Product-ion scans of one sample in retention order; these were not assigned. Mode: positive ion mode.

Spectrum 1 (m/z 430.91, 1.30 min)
226.8649 ... 13.5%
294.8220 ... 11.7%
362.7406 ... 100.0%

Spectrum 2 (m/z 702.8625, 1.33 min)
362.8021 ... 3.8%
430.7444 ... 41.9%
498.6973 ... 9.4%
566.7166 ... 100.0%
634.6110 ... 37.5%

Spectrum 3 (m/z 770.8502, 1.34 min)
430.7909 ... 11.2%
498.6647 ... 29.0%
566.6524 ... 26.4%
634.6121 ... 100.0%
635.1956 ... 2.1%
702.5473 ... 88.9%

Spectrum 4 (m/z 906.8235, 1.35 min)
430.7845 ... 6.4%
498.7796 ... 7.4%
566.6872 ... 11.9%
634.6306 ... 38.9%
702.5936 ... 46.4%
770.5286 ... 100.0%
838.5193 ... 47.2%
872.6996 ... 5.5%

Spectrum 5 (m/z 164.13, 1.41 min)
57.9312 ... 7.3%
102.0009 ... 49.3%
120.0312 ... 100.0%
146.0007 ... 2.1%

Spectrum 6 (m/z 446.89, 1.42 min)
242.8634 ... 11.1%
310.9407 ... 19.4%
362.8300 ... 7.2%
378.7216 ... 100.0%
427.9892 ... 6.8%
429.0032 ... 2.8%
437.0531 ... 3.6%
437.6807 ... 3.7%

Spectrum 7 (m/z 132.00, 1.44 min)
58.9927 ... 3.3%
70.0279 ... 8.2%
71.9304 ... 9.1%
74.9449 ... 4.1%
84.0253 ... 2.1%
84.9608 ... 2.6%
86.0234 ... 24.4%
86.8850 ... 8.7%
88.0207 ... 49.4%
89.0342 ... 11.3%
89.9140 ... 9.1%
90.8600 ... 68.8%
100.0364 ... 9.9%
102.0356 ... 7.8%
103.9758 ... 12.3%
110.8620 ... 18.2%
113.9521 ... 100.0%
115.0321 ... 30.9%
119.8972 ... 7.4%
122.0594 ... 3.4%
123.1285 ... 6.3%

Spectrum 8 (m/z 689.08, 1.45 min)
347.2063 ... 19.9%
365.0843 ... 7.8%
509.1817 ... 52.8%
518.3404 ... 11.3%
527.0916 ... 100.0%
556.3637 ... 6.6%
561.6253 ... 8.2%
569.1805 ... 7.4%
574.8710 ... 6.6%
599.2238 ... 35.8%
618.1365 ... 10.0%
620.4229 ... 8.6%
621.0048 ... 10.2%
624.1946 ... 10.4%
628.7987 ... 24.9%
629.3323 ... 11.6%
630.1942 ... 10.1%
642.9027 ... 15.5%
644.2750 ... 19.3%
649.6377 ... 6.8%
651.4419 ... 7.1%
657.7034 ... 19.1%
664.8389 ... 7.9%
665.6043 ... 14.1%
670.3148 ... 23.0%
671.0977 ... 96.7%
671.8296 ... 13.6%
672.4242 ... 11.1%

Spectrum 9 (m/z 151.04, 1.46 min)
109.8540 ... 100.0%
113.9682 ... 2.5%
127.8658 ... 5.2%
132.0427 ... 23.6%
132.9664 ... 4.4%
139.0857 ... 2.9%
151.0371 ... 2.9%

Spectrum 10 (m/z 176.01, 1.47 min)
102.0399 ... 3.4%
104.0702 ... 2.9%
112.0296 ... 2.3%
113.9783 ... 4.2%
116.0783 ... 4.6%
117.9989 ... 2.1%
129.9062 ... 15.2%
130.8802 ... 3.3%
131.9942 ... 33.8%
134.0969 ... 4.9%
134.8972 ... 5.3%
139.9402 ... 5.5%
143.9415 ... 4.2%
144.9733 ... 2.2%
146.0482 ... 9.6%
148.0641 ... 4.8%
154.8781 ... 7.1%
157.9658 ... 100.0%
159.0324 ... 17.5%
166.1402 ... 2.3%
166.8442 ... 9.7%
167.8129 ... 2.9%

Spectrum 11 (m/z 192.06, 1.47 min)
72.0920 ... 2.8%
103.9714 ... 2.2%
112.9674 ... 2.5%
117.9905 ... 21.4%
129.9147 ... 3.0%
132.0249 ... 5.9%
142.1300 ... 3.1%
146.0131 ... 3.1%
148.0326 ... 2.9%
149.9909 ... 5.5%
151.0645 ... 9.8%
156.0340 ... 7.1%
160.0634 ... 3.5%
164.0246 ... 9.7%
171.0080 ... 3.1%
174.0687 ... 100.0%
175.0159 ... 3.8%
183.1000 ... 11.2%

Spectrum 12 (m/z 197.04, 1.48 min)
72.0119 ... 4.6%
81.0795 ... 9.5%
95.0081 ... 6.3%
109.0343 ... 12.6%
120.9690 ... 5.9%
123.9800 ... 4.9%
125.0276 ... 10.7%
137.0472 ... 5.9%
139.0653 ... 8.7%
141.1672 ... 10.2%
146.1183 ... 5.2%
148.8295 ... 7.5%
150.1555 ... 6.5%
150.9516 ... 91.7%
152.0136 ... 17.8%
154.0602 ... 12.8%
154.9550 ... 40.9%
155.9299 ... 7.6%
158.0639 ... 5.1%
161.0382 ... 24.5%
169.0917 ... 29.3%
176.0562 ... 26.4%
178.1081 ... 22.5%
179.0373 ... 100.0%
180.0759 ... 13.5%
185.1796 ... 11.7%
187.2068 ... 7.3%
188.0566 ... 54.6%

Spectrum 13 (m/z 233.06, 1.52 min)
129.0229 ... 3.2%
131.9463 ... 5.0%
136.9820 ... 2.9%
142.9887 ... 36.2%
155.0072 ... 7.5%
155.8560 ... 5.0%
159.0135 ... 5.3%
169.8896 ... 4.6%
173.0931 ... 13.0%
187.1050 ... 13.1%
188.0996 ... 3.5%
189.0009 ... 15.9%
190.1278 ... 2.8%
190.9720 ... 14.8%
191.9682 ... 11.8%
194.9771 ... 5.6%
197.1718 ... 9.2%
200.9228 ... 3.0%
202.8259 ... 23.6%
205.0789 ... 10.8%
205.9929 ... 3.4%
212.0306 ... 6.9%
214.9686 ... 100.0%
215.9741 ... 12.5%
218.8635 ... 6.1%
219.9881 ... 3.8%
224.0760 ... 17.6%
224.9895 ... 11.8%

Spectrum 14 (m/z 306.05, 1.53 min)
155.0624 ... 7.2%
172.8621 ... 12.7%
204.0551 ... 7.5%
214.9895 ... 21.9%
231.1803 ... 6.4%
243.0873 ... 7.2%
245.0850 ... 13.8%
259.2902 ... 13.5%
260.0779 ... 18.4%
260.7226 ... 6.4%
262.2117 ... 21.2%
263.0569 ... 8.7%
264.9745 ... 37.6%
270.0979 ... 9.8%
270.9007 ... 7.1%
274.9222 ... 6.4%
276.0363 ... 16.0%
277.0493 ... 7.5%
283.1547 ... 13.5%
284.0842 ... 6.9%
285.0508 ... 9.8%
287.0484 ... 61.0%
288.0904 ... 100.0%
288.9245 ... 16.4%
291.0989 ... 6.7%
297.1981 ... 36.6%
297.7610 ... 11.1%
299.3715 ... 6.8%

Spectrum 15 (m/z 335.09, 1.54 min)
172.8404 ... 13.6%
184.9537 ... 7.5%
203.0326 ... 47.1%
215.0211 ... 5.4%
221.1320 ... 2.2%
230.1277 ... 2.1%
244.9973 ... 59.3%
273.2105 ... 2.1%
275.0204 ... 30.3%
276.3294 ... 2.6%
281.3248 ... 4.0%
289.1171 ... 4.0%
290.3486 ... 2.3%
291.0433 ... 2.4%
294.3228 ... 2.2%
298.3102 ... 2.4%
299.1052 ... 5.9%
303.0394 ... 2.6%
305.0174 ... 2.5%
313.0454 ... 3.3%
316.2256 ... 3.6%
317.0856 ... 100.0%
318.1063 ... 12.9%
326.1397 ... 19.7%
326.7460 ... 7.6%
327.3346 ... 2.7%

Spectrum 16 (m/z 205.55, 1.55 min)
59.9713 ... 5.7%
111.0562 ... 5.6%
118.0246 ... 4.5%
124.0432 ... 3.2%
127.0263 ... 3.4%
130.0267 ... 3.4%
131.9652 ... 5.7%
142.0273 ... 11.6%
144.9237 ... 8.1%
145.9638 ... 4.8%
147.0206 ... 5.7%
149.9791 ... 4.2%
159.0034 ... 12.1%
160.1280 ... 9.8%
161.1273 ... 9.9%
162.0269 ... 8.8%
162.9328 ... 13.6%
164.1616 ... 13.9%
169.1727 ... 13.4%
170.0918 ... 7.1%
173.0653 ... 7.2%
176.9892 ... 18.4%
178.1400 ... 12.1%
184.9252 ... 68.9%
186.9628 ... 100.0%
188.0167 ... 51.6%
189.1977 ... 6.5%
196.0023 ... 23.0%

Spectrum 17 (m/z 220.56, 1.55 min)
114.9900 ... 5.4%
129.8923 ... 7.0%
132.0864 ... 8.9%
142.0726 ... 6.5%
146.1032 ... 4.9%
150.0441 ... 4.4%
159.9751 ... 18.2%
160.9132 ... 11.9%
162.1445 ... 5.7%
170.0718 ... 13.7%
173.8929 ... 5.5%
175.0357 ... 5.9%
176.0187 ... 8.9%
177.1470 ... 6.6%
178.0890 ... 9.9%
179.1908 ... 6.7%
184.0120 ... 20.3%
188.0859 ... 22.2%
190.0568 ... 5.6%
191.9168 ... 8.2%
193.0454 ... 13.3%
197.0128 ... 5.1%
200.0047 ... 46.2%
202.0435 ... 100.0%
203.0323 ... 28.1%
203.9111 ... 4.8%
211.1123 ... 12.3%
212.1828 ... 10.3%

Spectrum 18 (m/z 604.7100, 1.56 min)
359.8372 ... 6.6%
432.8488 ... 14.8%
433.4666 ... 9.9%
472.2118 ... 6.7%
477.8284 ... 6.1%
489.1272 ... 12.5%
496.8251 ... 8.1%
509.0421 ... 6.9%
513.9579 ... 33.8%
516.0806 ... 8.0%
523.6877 ... 12.4%
528.1171 ... 11.3%
532.1486 ... 11.8%
537.8250 ... 6.9%
539.7311 ... 8.2%
544.4038 ... 12.3%
550.0004 ... 14.6%
554.2769 ... 8.0%
559.1024 ... 10.0%
560.3628 ... 6.1%
569.3998 ... 7.2%
574.6162 ... 14.8%
586.2018 ... 100.0%
587.2621 ... 39.5%
588.0500 ... 7.1%
595.1647 ... 41.2%
595.6897 ... 45.8%
596.3969 ... 11.8%

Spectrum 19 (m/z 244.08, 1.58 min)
142.8449 ... 3.3%
147.9885 ... 5.9%
164.1646 ... 13.9%
166.1539 ... 2.8%
196.1219 ... 2.4%
198.0430 ... 2.1%
199.1447 ... 2.7%
200.0591 ... 3.1%
202.9048 ... 3.7%
207.9830 ... 10.4%
213.1842 ... 3.2%
216.1692 ... 3.6%
225.1087 ... 4.2%
226.0037 ... 100.0%
227.0177 ... 8.3%
234.0347 ... 3.1%
235.1529 ... 26.2%

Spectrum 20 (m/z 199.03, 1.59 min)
68.9265 ... 17.9%
71.9142 ... 12.0%
78.8898 ... 10.0%
80.8876 ... 22.3%
82.9522 ... 41.4%
86.0136 ... 11.0%
92.9894 ... 15.7%
95.0041 ... 21.2%
97.0722 ... 42.7%
100.0640 ... 12.5%
106.9320 ... 21.2%
111.1188 ... 12.2%
113.9706 ... 18.4%
120.9893 ... 13.3%
121.9392 ... 9.1%
125.0502 ... 12.6%
139.1254 ... 16.2%
152.9787 ... 12.7%
154.1200 ... 9.0%
155.0706 ... 9.0%
156.1385 ... 9.7%
157.9927 ... 86.8%
163.1410 ... 23.4%
168.8459 ... 32.6%
177.8777 ... 13.9%
181.0755 ... 96.3%
182.1058 ... 17.7%
189.9840 ... 100.0%

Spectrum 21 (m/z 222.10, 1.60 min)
87.9611 ... 2.9%
147.9702 ... 5.5%
155.0359 ... 2.3%
162.1533 ... 2.5%
175.9895 ... 4.3%
177.1325 ... 2.7%
177.8537 ... 2.9%
180.0918 ... 2.7%
185.0153 ... 2.1%
185.8821 ... 6.9%
194.0307 ... 2.1%
204.0680 ... 100.0%
204.8378 ... 3.3%
207.1476 ... 2.4%
213.0982 ... 23.5%

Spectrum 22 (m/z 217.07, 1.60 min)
126.8969 ... 5.0%
132.0280 ... 3.6%
139.9855 ... 3.4%
142.0671 ... 4.3%
143.0302 ... 7.8%
144.0454 ... 3.1%
154.9451 ... 8.4%
156.9925 ... 8.9%
165.1128 ... 3.7%
165.8089 ... 3.0%
169.8882 ... 2.9%
170.9084 ... 15.8%
173.1349 ... 15.7%
174.0967 ... 3.8%
174.9509 ... 5.2%
175.9091 ... 4.8%
181.0134 ... 4.3%
184.9769 ... 5.8%
185.9769 ... 3.3%
187.1080 ... 4.7%
189.0112 ... 29.1%
189.9581 ... 5.5%
193.8582 ... 9.0%
194.8802 ... 6.3%
198.0390 ... 11.8%
199.0100 ... 100.0%
199.8901 ... 11.7%
207.8311 ... 42.4%

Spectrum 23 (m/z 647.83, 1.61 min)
427.7893 ... 9.2%
464.6562 ... 13.2%
477.9494 ... 9.6%
500.2892 ... 16.7%
534.3199 ... 14.8%
538.4045 ... 20.2%
543.4656 ... 11.9%
551.1639 ... 23.6%
552.4655 ... 13.8%
560.0519 ... 10.5%
561.5254 ... 11.6%
564.2515 ... 8.9%
572.9034 ... 17.9%
574.7963 ... 14.4%
581.9557 ... 13.4%
585.2071 ... 9.2%
587.9935 ... 13.0%
597.2749 ... 13.3%
598.3708 ... 18.3%
598.9920 ... 17.1%
603.0628 ... 21.0%
612.1943 ... 11.0%
613.2487 ... 8.6%
626.5406 ... 9.0%
629.2198 ... 85.9%
630.1614 ... 100.0%
631.1888 ... 16.0%
638.4646 ... 32.7%

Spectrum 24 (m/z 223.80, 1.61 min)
148.1243 ... 8.3%
150.0811 ... 9.3%
157.0364 ... 6.0%
162.1795 ... 11.7%
163.0553 ... 16.7%
164.0751 ... 6.2%
164.9470 ... 20.6%
168.0650 ... 8.3%
171.1581 ... 11.2%
172.1181 ... 9.4%
176.9684 ... 34.1%
177.9744 ... 17.7%
178.9370 ... 13.3%
180.0434 ... 9.8%
181.0377 ... 14.4%
182.0730 ... 11.5%
182.8916 ... 34.9%
192.0632 ... 6.6%
192.9447 ... 13.1%
195.0314 ... 8.3%
195.9979 ... 18.8%
201.0890 ... 16.4%
202.8986 ... 6.4%
205.0141 ... 100.0%
205.9487 ... 64.0%
207.0467 ... 18.2%
214.1214 ... 21.8%
214.8368 ... 73.1%

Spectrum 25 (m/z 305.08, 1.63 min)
154.8645 ... 3.2%
172.9684 ... 39.5%
199.1172 ... 3.1%
214.9574 ... 24.5%
216.9893 ... 5.8%
220.0759 ... 3.5%
221.9859 ... 3.0%
225.0479 ... 5.1%
229.0399 ... 4.3%
230.1582 ... 4.7%
242.1062 ... 4.9%
243.0443 ... 6.2%
244.9731 ... 28.9%
247.2818 ... 5.3%
257.0297 ... 3.2%
259.1985 ... 9.0%
259.9060 ... 4.5%
261.1323 ... 3.7%
269.1528 ... 9.4%
273.0730 ... 4.6%
274.1543 ... 4.6%
275.9489 ... 3.2%
282.8251 ... 6.6%
286.0764 ... 22.1%
287.0920 ... 100.0%
287.9582 ... 5.6%
295.6987 ... 15.3%
296.2893 ... 26.1%

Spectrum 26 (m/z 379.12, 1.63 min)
202.9690 ... 21.1%
217.0669 ... 21.3%
258.9506 ... 2.7%
273.1002 ... 3.2%
275.0187 ... 5.7%
277.0266 ... 2.7%
288.1358 ... 5.3%
288.9004 ... 16.1%
290.0480 ... 3.2%
297.0336 ... 3.0%
305.0477 ... 6.0%
319.0258 ... 21.9%
321.2185 ... 3.8%
332.7823 ... 8.6%
334.1383 ... 3.1%
335.1508 ... 4.8%
338.1105 ... 3.6%
342.0759 ... 3.1%
343.2844 ... 7.6%
347.2383 ... 7.5%
349.0132 ... 3.3%
355.8146 ... 5.6%
356.6777 ... 3.6%
360.0651 ... 12.2%
361.0541 ... 100.0%
362.0172 ... 10.3%
367.4065 ... 2.8%
369.8950 ... 24.9%

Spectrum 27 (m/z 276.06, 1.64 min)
187.1069 ... 6.3%
187.9867 ... 7.6%
194.0845 ... 3.8%
194.9090 ... 4.8%
201.0651 ... 9.4%
202.1304 ... 7.6%
205.1177 ... 5.8%
211.0422 ... 5.5%
214.1915 ... 11.2%
215.1113 ... 5.1%
216.1305 ... 5.5%
229.0472 ... 6.0%
230.0608 ... 7.4%
231.1430 ... 5.4%
232.0054 ... 5.7%
234.1004 ... 4.9%
234.9993 ... 17.4%
240.1853 ... 10.7%
244.1960 ... 6.0%
245.1226 ... 4.1%
246.0505 ... 6.1%
247.1801 ... 6.9%
255.2363 ... 7.4%
257.1695 ... 35.4%
258.0779 ... 100.0%
259.1034 ... 14.3%
267.0163 ... 25.6%
270.1685 ... 4.6%

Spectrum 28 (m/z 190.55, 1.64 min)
99.9390 ... 3.8%
112.1153 ... 4.4%
117.0244 ... 3.6%
127.9809 ... 6.1%
129.9962 ... 11.4%
134.1044 ... 4.1%
144.0376 ... 12.3%
145.0086 ... 12.3%
146.0563 ... 11.0%
146.9077 ... 6.8%
148.1285 ... 4.5%
148.8134 ... 11.4%
149.8609 ... 39.8%
153.1864 ... 9.5%
153.9546 ... 14.3%
158.0367 ... 9.8%
158.8976 ... 5.8%
160.0958 ... 6.3%
160.9017 ... 11.5%
162.0676 ... 8.7%
163.0120 ... 14.4%
167.0016 ... 5.3%
168.1959 ... 4.0%
169.9589 ... 44.6%
172.0179 ... 100.0%
172.9769 ... 23.9%
181.0229 ... 31.2%
181.8117 ... 33.3%

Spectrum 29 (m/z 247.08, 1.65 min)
113.9929 ... 4.3%
148.0547 ... 12.4%
156.9520 ... 64.6%
175.0316 ... 7.4%
182.9703 ... 6.4%
185.0463 ... 5.6%
186.0067 ... 3.9%
186.9979 ... 27.7%
198.1808 ... 7.2%
200.9774 ... 17.0%
203.0535 ... 8.4%
205.0856 ... 8.4%
211.0809 ... 8.2%
212.0195 ... 4.8%
215.0603 ... 4.9%
215.9131 ... 8.8%
217.0324 ... 37.5%
219.0700 ... 13.4%
224.0424 ... 7.1%
224.7753 ... 7.2%
225.9708 ... 6.7%
228.0573 ... 14.7%
229.0181 ... 100.0%
229.9709 ... 13.0%
231.2351 ... 5.9%
231.9891 ... 7.8%
237.2040 ... 6.1%
237.8804 ... 27.4%

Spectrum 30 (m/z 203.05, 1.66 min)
85.9560 ... 5.3%
97.9510 ... 4.7%
116.0416 ... 12.3%
127.0005 ... 3.7%
131.0387 ... 5.2%
139.1214 ... 5.1%
140.0649 ... 4.7%
142.1228 ... 4.0%
143.0642 ... 14.6%
144.0123 ... 9.8%
145.0071 ... 3.5%
149.0246 ... 3.5%
157.0298 ... 21.6%
158.1522 ... 8.0%
158.9738 ... 6.8%
160.1364 ... 7.5%
160.9584 ... 3.5%
162.1477 ... 13.3%
167.0810 ... 7.4%
172.8871 ... 14.7%
175.0313 ... 15.5%
180.1065 ... 5.5%
180.8080 ... 6.8%
181.9136 ... 10.1%
185.0661 ... 100.0%
186.0596 ... 23.2%
188.0768 ... 8.5%
191.9783 ... 8.3%

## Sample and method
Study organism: Coral reef sea water
Acquired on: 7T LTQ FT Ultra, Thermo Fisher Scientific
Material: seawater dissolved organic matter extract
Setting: near-shore hard bottom reef
Treatment: off reef seawater
Method: reverse phase LC, positive ESI, FT-ICR
Dataset: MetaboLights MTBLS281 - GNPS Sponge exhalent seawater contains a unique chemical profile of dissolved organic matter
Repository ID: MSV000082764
